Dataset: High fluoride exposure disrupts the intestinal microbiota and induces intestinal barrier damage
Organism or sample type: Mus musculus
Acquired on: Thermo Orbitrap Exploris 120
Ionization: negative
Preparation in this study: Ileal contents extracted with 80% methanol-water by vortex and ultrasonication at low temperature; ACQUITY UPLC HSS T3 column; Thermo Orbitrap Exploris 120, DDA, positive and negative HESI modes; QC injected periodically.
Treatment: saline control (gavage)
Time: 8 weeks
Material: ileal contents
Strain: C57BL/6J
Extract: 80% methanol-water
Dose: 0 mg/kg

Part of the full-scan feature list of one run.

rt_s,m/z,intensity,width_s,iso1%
361,98.9390,2.7e6,3,-
361,432.2780,2.0e6,2,25
361,532.2031,7.0e5,2,30
361,496.2669,6.4e5,7,26
361,397.2042,4.1e5,4,43
362,434.2902,5.3e5,2,45
362,462.2277,4.6e5,2,-
362,234.8194,1.0e6,34,-
362,439.2513,5.0e5,4,-
362,519.1449,4.5e5,5,-
362,194.9055,4.4e5,12,-
362,472.0424,4.2e5,2,-
362,521.1417,3.9e5,5,-
362,436.0656,4.1e5,2,-
362,474.0393,4.0e5,2,-
363,537.3266,9.0e5,3,30
363,257.2118,5.2e5,2,-
363,317.2115,5.0e5,2,-
363,485.2818,1.5e6,41,-
363,369.1729,1.0e6,6,-
363,201.8017,1.8e6,28,-
363,502.2721,1.1e6,2,39
363,584.2314,9.8e5,2,42
363,534.2826,8.3e5,1,28
363,566.2205,3.0e6,2,42
363,593.3685,1.3e6,2,37
363,637.3945,9.4e5,3,38
363,612.2262,5.9e5,2,52
363,933.5993,4.2e5,2,81
364,342.2640,1.4e6,3,21
364,871.5837,4.1e5,1,76
364,484.1787,1.7e6,2,35
364,909.5985,1.2e6,2,59
364,420.2303,8.7e5,2,29
364,395.2281,7.2e5,2,-
364,440.2563,7.1e5,2,-
364,323.1708,6.9e5,2,22
364,349.2225,5.3e5,2,33
364,565.1217,4.5e5,2,30
364,885.5982,2.4e6,2,60
